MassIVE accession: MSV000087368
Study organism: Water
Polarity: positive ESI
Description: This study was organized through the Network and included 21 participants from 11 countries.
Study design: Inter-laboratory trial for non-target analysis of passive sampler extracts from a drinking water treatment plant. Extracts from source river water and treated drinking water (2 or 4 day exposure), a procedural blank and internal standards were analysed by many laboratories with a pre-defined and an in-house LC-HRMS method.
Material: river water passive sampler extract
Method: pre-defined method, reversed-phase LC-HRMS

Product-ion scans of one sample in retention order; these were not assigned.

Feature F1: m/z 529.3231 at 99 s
DOMINANT, above 30% of base peak	128.954
INTERMEDIATE, 10-30%	58.065	64.977	104.992	164.920
MINOR, below 10%	52.018	59.060	62.981	67.029	77.038	82.998	84.963	94.040	107.049	129.957	144.927	186.995	306.852

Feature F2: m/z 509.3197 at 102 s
DOMINANT, above 30% of base peak	64.977	128.954
INTERMEDIATE, 10-30%	58.065	104.992	164.920
MINOR, below 10%	45.033	59.061	60.055	62.981	67.029	77.039	79.054	80.948	82.998	84.963	107.049	144.928	166.974

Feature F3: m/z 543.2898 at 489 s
DOMINANT, above 30% of base peak	45.033	59.060
INTERMEDIATE, 10-30%	89.059
MINOR, below 10%	55.054	59.048	67.054	77.038	79.054	81.069	87.044	91.054	93.069	95.085	105.070	107.085	115.054	119.085	128.062

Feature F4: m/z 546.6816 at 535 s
DOMINANT, above 30% of base peak	59.060	89.059	133.085	177.112	459.279
INTERMEDIATE, 10-30%	45.033	481.261
MINOR, below 10%	87.044	91.054	105.069	128.061	131.069	134.090	172.133	221.138	345.187	460.282	482.264

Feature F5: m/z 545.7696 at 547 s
DOMINANT, above 30% of base peak	59.060
INTERMEDIATE, 10-30%	77.038	79.054	134.071	347.203
MINOR, below 10%	57.033	89.059	91.054	95.085	105.069	107.085	115.054	119.085	128.062	133.085	133.100	140.072	414.148

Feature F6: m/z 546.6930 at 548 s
DOMINANT, above 30% of base peak	59.060
INTERMEDIATE, 10-30%	347.204
MINOR, below 10%	57.033	77.038	79.054	89.059	91.054	95.085	105.069	107.085	115.054	115.075	119.085	128.061	131.084	133.085	133.100	134.071

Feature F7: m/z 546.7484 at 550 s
DOMINANT, above 30% of base peak	59.060	347.203
INTERMEDIATE, 10-30%	133.085
MINOR, below 10%	57.033	75.044	77.038	79.053	89.059	91.054	105.069	107.085	115.054	115.075	119.085	128.062	133.099	207.092	348.207

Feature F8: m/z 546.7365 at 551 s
DOMINANT, above 30% of base peak	59.060	89.059	133.085	347.203
INTERMEDIATE, 10-30%	57.033	177.112	503.305	525.287
MINOR, below 10%	45.033	75.043	77.038	91.054	105.069	115.075	207.092	221.138	348.207	504.309

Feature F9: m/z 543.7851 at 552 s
DOMINANT, above 30% of base peak	45.033	59.060	89.059
INTERMEDIATE, 10-30%	55.054	57.033	59.048	77.038	79.054	81.069	91.054	93.069	105.069	133.085	525.287
MINOR, below 10%	67.054	87.044	115.054	119.085

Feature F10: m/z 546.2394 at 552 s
DOMINANT, above 30% of base peak	59.060	89.059	133.085	177.112	347.203	503.305
INTERMEDIATE, 10-30%	45.033	57.033	207.092	504.308	525.287
MINOR, below 10%	91.054	105.069	115.075	221.137	256.015	348.207	520.331

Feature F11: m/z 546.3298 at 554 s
DOMINANT, above 30% of base peak	59.060	89.059	133.085	177.112	256.015	347.203	503.305
INTERMEDIATE, 10-30%	45.033	98.984	207.091	221.138	258.012	504.308	525.287
MINOR, below 10%	57.033	91.054	131.070	520.331

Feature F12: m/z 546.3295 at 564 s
DOMINANT, above 30% of base peak	59.060
INTERMEDIATE, 10-30%	58.064
MINOR, below 10%	77.038	89.059	91.054	95.085	99.043	105.069	107.085	115.053	119.085	121.064	128.061	133.085	133.099	248.164	342.147	347.203

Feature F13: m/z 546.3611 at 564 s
DOMINANT, above 30% of base peak	59.060
INTERMEDIATE, 10-30%	45.033	55.053	58.064	67.053	77.038	79.053	81.069	89.059	91.054	93.069	95.085	105.069	107.085	115.053	119.085
MINOR, below 10%	69.069	109.064

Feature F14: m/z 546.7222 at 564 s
DOMINANT, above 30% of base peak	59.060
INTERMEDIATE, 10-30%	58.064
MINOR, below 10%	77.038	89.059	91.054	99.043	105.069	115.053	119.085	121.063	128.061	133.085	133.099	193.097	248.163	277.190	342.147	347.202

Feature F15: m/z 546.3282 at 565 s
DOMINANT, above 30% of base peak	59.060
INTERMEDIATE, 10-30%	45.033	55.053	58.064	77.038	79.054	81.069	91.054	93.069	105.069	119.085
MINOR, below 10%	67.053	89.059	95.085	99.043	107.085	115.054	128.061

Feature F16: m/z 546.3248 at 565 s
DOMINANT, above 30% of base peak	59.060
INTERMEDIATE, 10-30%	58.064
MINOR, below 10%	77.038	89.059	91.054	99.043	105.069	107.085	115.053	119.085	128.061	133.085	133.099	193.097	229.131	248.164	277.190	342.147

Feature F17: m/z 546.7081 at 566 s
DOMINANT, above 30% of base peak	59.060
INTERMEDIATE, 10-30%	58.064	193.096	277.190
MINOR, below 10%	89.059	91.054	105.069	107.085	115.053	119.085	128.061	131.069	133.085	133.099	229.132	247.143	248.164	342.147

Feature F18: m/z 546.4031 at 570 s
DOMINANT, above 30% of base peak	58.065	59.060	89.059	133.086	177.112
INTERMEDIATE, 10-30%	221.137
MINOR, below 10%	45.033	91.054	93.069	105.069	107.085	115.054	119.085	128.061	131.069	265.163	294.169	342.148

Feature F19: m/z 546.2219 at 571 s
DOMINANT, above 30% of base peak	58.065	59.060	89.059	133.086
INTERMEDIATE, 10-30%	177.112	223.059
MINOR, below 10%	45.033	91.054	105.069	107.085	115.054	119.085	128.061	145.101	190.026	208.036	221.138	294.170

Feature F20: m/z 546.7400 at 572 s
DOMINANT, above 30% of base peak	58.065	59.060
INTERMEDIATE, 10-30%	89.059	133.085	136.061	190.026	208.036	223.060
MINOR, below 10%	91.054	105.069	119.085	128.061	131.070	133.099	162.031	163.038	177.112	402.140

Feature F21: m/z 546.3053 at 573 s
DOMINANT, above 30% of base peak	58.065	59.060
INTERMEDIATE, 10-30%	45.033	55.053	59.048	67.054	77.038	78.046	79.053	81.069	89.059	91.054	93.069	95.085	105.069	107.085	119.085	136.061

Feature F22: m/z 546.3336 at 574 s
DOMINANT, above 30% of base peak	58.065	59.060
INTERMEDIATE, 10-30%	45.033	55.053	59.048	67.053	77.038	79.053	81.069	89.059	91.054	93.069	95.085	105.069	107.085	119.085	128.061	136.061

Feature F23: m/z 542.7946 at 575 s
DOMINANT, above 30% of base peak	58.065	59.060
INTERMEDIATE, 10-30%	45.033	55.054	59.048	67.054	77.038	79.054	81.069	89.059	91.054	93.069	95.085	105.069	107.085	115.054	119.085	136.061

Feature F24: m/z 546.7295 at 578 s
DOMINANT, above 30% of base peak	59.060
INTERMEDIATE, 10-30%	58.065	91.054	131.070	154.122	236.164	272.139
MINOR, below 10%	93.069	95.085	105.069	107.085	115.054	119.085	121.064	128.061	131.084	133.100	145.101

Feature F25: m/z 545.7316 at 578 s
DOMINANT, above 30% of base peak	59.060
INTERMEDIATE, 10-30%	58.064	91.054	236.164	272.139
MINOR, below 10%	77.038	93.069	95.085	105.069	107.085	115.053	119.085	121.064	128.062	131.069	133.100	145.100	154.122

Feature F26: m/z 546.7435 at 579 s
DOMINANT, above 30% of base peak	59.060
INTERMEDIATE, 10-30%	58.064	91.054	236.164	272.139
MINOR, below 10%	89.059	93.069	95.085	105.069	107.085	109.064	115.053	119.085	121.064	128.061	133.085	133.100	145.100

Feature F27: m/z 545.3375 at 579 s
DOMINANT, above 30% of base peak	59.060
INTERMEDIATE, 10-30%	44.048	45.033	55.053	58.064	67.053	77.038	79.053	81.069	89.059	91.054	93.069	95.085	105.069	107.085	115.054	119.085	121.064

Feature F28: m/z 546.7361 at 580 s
DOMINANT, above 30% of base peak	59.060
INTERMEDIATE, 10-30%	58.064	91.054	121.064	236.164
MINOR, below 10%	77.038	89.059	93.069	95.085	105.069	107.085	115.054	119.085	123.080	128.061	133.085	133.100	272.139

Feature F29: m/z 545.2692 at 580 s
DOMINANT, above 30% of base peak	59.060
INTERMEDIATE, 10-30%	44.048	45.033	55.053	58.064	67.053	77.038	79.053	81.069	89.059	91.054	93.069	95.085	105.069	107.085	115.054	119.085	121.064

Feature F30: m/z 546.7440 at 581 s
DOMINANT, above 30% of base peak	59.060
INTERMEDIATE, 10-30%	58.064	91.054	236.164
MINOR, below 10%	44.048	89.059	93.069	95.085	105.069	107.085	115.054	119.085	121.064	128.061	133.085	133.100	164.093	190.026

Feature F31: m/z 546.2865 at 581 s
DOMINANT, above 30% of base peak	59.060
INTERMEDIATE, 10-30%	44.048	45.033	55.053	58.064	77.038	79.053	81.069	89.059	91.054	93.069	95.085	105.069	107.085	115.053	119.085	121.064
MINOR, below 10%	67.053

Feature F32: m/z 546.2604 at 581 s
DOMINANT, above 30% of base peak	59.060
INTERMEDIATE, 10-30%	58.064	89.059	91.054	133.085	164.093	190.026	236.164
MINOR, below 10%	77.038	105.069	107.085	115.053	119.085	121.064	128.061	133.099	177.111	223.059

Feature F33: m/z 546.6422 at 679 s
DOMINANT, above 30% of base peak	515.244	516.247
INTERMEDIATE, 10-30%	59.060
MINOR, below 10%	58.065	85.065	91.054	95.085	105.070	107.086	109.101	119.086	128.062	133.101	145.101	169.076	250.180	268.191	517.251

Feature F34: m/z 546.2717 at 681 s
DOMINANT, above 30% of base peak	497.234	498.237	515.245	516.247
INTERMEDIATE, 10-30%	276.137
MINOR, below 10%	45.033	55.054	59.060	77.038	91.055	95.086	105.070	115.054	193.065	211.076	305.176	499.240	517.250

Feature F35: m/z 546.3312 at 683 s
DOMINANT, above 30% of base peak	515.245	516.247
INTERMEDIATE, 10-30%	59.060
MINOR, below 10%	89.060	91.054	95.085	105.070	107.086	109.101	115.054	119.086	121.064	128.062	133.100	145.101	169.076	268.191	517.251

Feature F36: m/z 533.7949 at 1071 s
DOMINANT, above 30% of base peak	184.073
INTERMEDIATE, 10-30%	55.053	57.069	59.060	77.038	95.085
MINOR, below 10%	45.033	67.053	69.069	71.085	81.069	83.085	89.059	97.101	109.100	178.077	355.069	371.100

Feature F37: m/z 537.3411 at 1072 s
DOMINANT, above 30% of base peak	184.073
INTERMEDIATE, 10-30%	55.053	57.069	59.060	71.085	77.038	95.085
MINOR, below 10%	45.033	67.053	69.069	81.069	83.085	89.059	97.101	109.100	178.077	355.069	371.100

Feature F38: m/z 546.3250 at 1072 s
DOMINANT, above 30% of base peak	184.073
INTERMEDIATE, 10-30%	55.053	57.069	59.060	77.038	95.085
MINOR, below 10%	45.033	58.065	67.053	69.069	71.085	81.069	83.085	97.101	109.100	178.077	355.069	371.100

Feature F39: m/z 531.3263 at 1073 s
DOMINANT, above 30% of base peak	184.073
INTERMEDIATE, 10-30%	57.069	59.060	77.038	95.085
MINOR, below 10%	45.033	55.053	67.053	69.069	71.085	81.069	83.085	89.059	97.101	109.100	178.077	355.069	371.100

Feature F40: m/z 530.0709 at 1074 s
DOMINANT, above 30% of base peak	184.073
INTERMEDIATE, 10-30%	55.053	57.069	59.060	71.085	77.038	95.085	371.101
MINOR, below 10%	45.033	58.065	67.053	69.069	81.069	83.085	97.101	109.101	178.077	355.069

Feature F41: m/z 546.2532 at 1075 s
DOMINANT, above 30% of base peak	57.069	59.060	71.085	121.050	184.073
INTERMEDIATE, 10-30%	58.064	77.038	81.069	83.085	94.039	94.065	95.085	97.101	167.085	178.077	179.085	195.082	223.074

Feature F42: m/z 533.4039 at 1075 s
DOMINANT, above 30% of base peak	184.073
INTERMEDIATE, 10-30%	55.053	57.069	59.060	77.038	95.085
MINOR, below 10%	45.033	67.053	69.069	71.085	81.069	83.085	89.059	97.101	109.100	178.077	355.069	371.100

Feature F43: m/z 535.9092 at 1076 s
DOMINANT, above 30% of base peak	184.073
INTERMEDIATE, 10-30%	55.053	57.069	59.060	77.038	95.085
MINOR, below 10%	45.033	58.065	67.054	69.069	71.085	81.069	83.085	89.059	109.100	178.077	355.069	371.100

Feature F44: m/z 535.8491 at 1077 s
DOMINANT, above 30% of base peak	184.073
INTERMEDIATE, 10-30%	55.053	57.069	59.060	77.038	81.069	95.085	371.100
MINOR, below 10%	45.033	67.053	69.069	71.085	83.085	89.059	91.054	109.100	178.077	355.069

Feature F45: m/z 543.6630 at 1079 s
DOMINANT, above 30% of base peak	184.073
INTERMEDIATE, 10-30%	55.053	57.069	59.060	71.085	77.038	81.069	95.085	371.100
MINOR, below 10%	45.033	67.053	69.069	83.085	89.059	97.101	109.100	178.077	355.069

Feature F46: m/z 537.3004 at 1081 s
DOMINANT, above 30% of base peak	184.073
INTERMEDIATE, 10-30%	55.053	57.069	59.060	77.038	95.085	371.101
MINOR, below 10%	45.033	58.065	67.053	69.069	71.085	81.069	83.085	89.059	109.100	178.077	355.069

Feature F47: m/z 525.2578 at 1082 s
DOMINANT, above 30% of base peak	184.073
INTERMEDIATE, 10-30%	55.053	57.069	59.060	71.085	77.038	95.085	371.100
MINOR, below 10%	45.033	58.065	67.053	69.069	81.069	83.085	97.101	109.100	178.077	355.069

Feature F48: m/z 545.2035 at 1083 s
DOMINANT, above 30% of base peak	59.060	184.073
INTERMEDIATE, 10-30%	55.053	57.069	69.069	71.085	77.038	81.069	95.085	371.100
MINOR, below 10%	45.033	58.065	67.053	83.085	109.100	136.061	178.077	355.069

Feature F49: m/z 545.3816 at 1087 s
DOMINANT, above 30% of base peak	57.069	59.060	121.050	184.073
INTERMEDIATE, 10-30%	71.085	77.038	81.069	94.039	94.065	95.085	149.022	167.085	178.077	179.085	195.083	223.074	256.263	270.315

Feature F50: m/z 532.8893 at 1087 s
DOMINANT, above 30% of base peak	184.073
INTERMEDIATE, 10-30%	55.053	57.069	59.060	71.085	77.038	81.069	95.085	136.061	371.100
MINOR, below 10%	45.033	58.065	67.053	69.069	83.085	91.054	178.077	355.069

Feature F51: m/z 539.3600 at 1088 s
DOMINANT, above 30% of base peak	59.060	136.061	184.073
INTERMEDIATE, 10-30%	55.053	57.069	71.085	77.038	81.069	83.085	95.085	371.101
MINOR, below 10%	45.033	58.065	67.053	69.069	89.059	178.077	355.069

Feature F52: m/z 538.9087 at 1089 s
DOMINANT, above 30% of base peak	59.060	136.061	184.073
INTERMEDIATE, 10-30%	55.053	57.069	71.085	77.038	81.069	95.085	371.100
MINOR, below 10%	45.033	67.053	69.069	83.085	89.059	109.101	178.077	355.069

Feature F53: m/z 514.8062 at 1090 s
DOMINANT, above 30% of base peak	59.060	136.061	184.073
INTERMEDIATE, 10-30%	55.053	57.069	69.069	71.085	77.038	81.069	95.085	371.100
MINOR, below 10%	45.033	67.053	83.085	89.059	109.101	178.077	355.070

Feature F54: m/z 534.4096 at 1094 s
DOMINANT, above 30% of base peak	59.060	136.061	184.073
INTERMEDIATE, 10-30%	45.033	55.053	57.069	69.069	71.085	77.038	81.069	95.085	371.100
MINOR, below 10%	58.065	67.053	83.085	89.059	178.077	355.069

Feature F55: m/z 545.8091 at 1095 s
DOMINANT, above 30% of base peak	59.060	184.073
INTERMEDIATE, 10-30%	55.053	57.069	71.085	77.038	81.069	95.085	136.061	371.100
MINOR, below 10%	45.033	58.065	67.053	69.069	83.085	91.054	178.077	355.070

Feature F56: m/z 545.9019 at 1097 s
DOMINANT, above 30% of base peak	59.060	184.073
INTERMEDIATE, 10-30%	45.033	55.053	57.069	71.085	77.038	81.069	83.085	95.085	136.061	371.100
MINOR, below 10%	58.065	69.069	91.054	109.101	178.077	355.069

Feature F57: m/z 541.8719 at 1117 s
DOMINANT, above 30% of base peak	59.060	184.073
INTERMEDIATE, 10-30%	45.033	55.054	57.069	58.065	69.069	71.085	77.038	80.947	81.069	83.085	89.059	95.085	178.077	355.069	371.100	429.088

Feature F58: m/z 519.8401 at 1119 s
DOMINANT, above 30% of base peak	59.060	184.073
INTERMEDIATE, 10-30%	45.033	55.053	57.069	58.065	69.069	71.085	77.038	80.947	81.069	83.085	89.059	95.085	178.077	355.069	371.100	429.087

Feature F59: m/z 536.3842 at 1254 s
DOMINANT, above 30% of base peak	326.378
INTERMEDIATE, 10-30%	59.060	327.381
MINOR, below 10%	57.069	58.065	76.997	77.038	94.039	94.065	119.060	121.050	167.085	179.085	195.088	212.118	214.253	304.299	371.100

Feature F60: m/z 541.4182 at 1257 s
DOMINANT, above 30% of base peak	326.378
INTERMEDIATE, 10-30%	59.060	327.381
MINOR, below 10%	46.064	57.069	71.085	76.997	77.038	94.040	94.065	119.060	121.050	167.085	179.085	195.088	212.118	214.253	304.300

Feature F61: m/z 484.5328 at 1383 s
DOMINANT, above 30% of base peak	54.985	57.934	58.065	63.928	67.028	72.937	98.975
INTERMEDIATE, 10-30%	55.934	56.964	59.060	59.930	62.928	65.925	67.924	77.038	91.054	112.922
MINOR, below 10%	70.957

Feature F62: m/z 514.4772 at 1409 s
DOMINANT, above 30% of base peak	58.065	72.937
INTERMEDIATE, 10-30%	54.985	56.964	57.934	59.061	63.928	67.028	77.038	91.054	93.069	98.975
MINOR, below 10%	55.934	59.930	62.928	65.925	70.957	112.922

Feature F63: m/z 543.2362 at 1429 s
DOMINANT, above 30% of base peak	58.065	59.060	59.072	72.937	93.069	98.975	114.948	118.086	121.050	121.063	165.054
INTERMEDIATE, 10-30%	60.080	70.957	79.054	94.039	98.961	113.963	224.128
